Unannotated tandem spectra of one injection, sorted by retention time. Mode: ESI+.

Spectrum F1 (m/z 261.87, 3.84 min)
intense [>30%]: m/z 236.62, 234.62, 230.61, 210.63, 200.65, 144.31, 143.86, 101.95, 96.99, 61.63

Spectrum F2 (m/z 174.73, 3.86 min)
intense [>30%]: m/z 174.73, 138.76, 124.80, 120.78
moderate [10-30%]: m/z 156.75, 138.61, 125.97, 116.77, 115.81, 97.82

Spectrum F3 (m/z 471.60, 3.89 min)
intense [>30%]: m/z 471.59, 165.86
moderate [10-30%]: m/z 469.58, 469.09, 412.71, 362.34, 333.47, 331.56, 302.48, 143.88

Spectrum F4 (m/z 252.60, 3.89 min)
intense [>30%]: m/z 252.62, 252.60, 235.61, 234.62, 216.63, 198.64
moderate [10-30%]: m/z 182.68, 73.65, 66.23, 56.80

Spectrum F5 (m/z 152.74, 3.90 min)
intense [>30%]: m/z 152.74, 134.75, 116.77
moderate [10-30%]: m/z 136.74, 57.47

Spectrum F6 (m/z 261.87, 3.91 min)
intense [>30%]: m/z 213.92, 199.92
moderate [10-30%]: m/z 237.62, 218.63, 200.92, 142.95, 134.78, 115.81, 109.95, 101.95

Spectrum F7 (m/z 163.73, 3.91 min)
intense [>30%]: m/z 133.79, 129.83, 125.30, 124.80, 118.88, 116.81, 116.77, 115.80, 106.82, 97.82

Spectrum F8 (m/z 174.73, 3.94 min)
intense [>30%]: m/z 174.73, 144.79, 143.78, 138.76, 120.79, 76.89
moderate [10-30%]: m/z 142.87, 124.80, 98.48, 97.85

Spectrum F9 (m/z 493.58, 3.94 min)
intense [>30%]: m/z 493.58, 424.93, 376.97, 359.37, 358.42, 309.79, 284.69, 211.87, 209.81, 143.88

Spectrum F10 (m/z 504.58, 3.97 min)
intense [>30%]: m/z 504.60, 504.55, 500.56, 409.45, 408.32, 392.26, 368.48, 366.37, 200.85, 143.88

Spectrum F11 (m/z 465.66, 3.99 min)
intense [>30%]: m/z 411.71, 352.38, 348.87, 338.77, 336.78, 322.42, 262.57, 202.87, 188.53, 132.92

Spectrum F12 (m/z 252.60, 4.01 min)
intense [>30%]: m/z 238.58, 234.63, 216.64, 198.65, 165.85, 161.34, 158.71, 138.83, 138.77, 130.84

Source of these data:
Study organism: Bryozoans and Tunicates
Instrument: maXis
Study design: Benthic interaction samples (mostly bryozoans and tunicates) were collected from ARMS plates in Moorea.
Preparation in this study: Extracted with ethyl acetate and methanol; UPLC-MS/MS on a Bruker maXis qTOF.
Setting: ARMS plates, Moorea, Pacific Ocean
Method: UPLC-MS/MS qTOF maXis
Extract: ethyl acetate and methanol
Project: Moorea Interactions 2014 UPLC-MS/MS qTOF Maxis
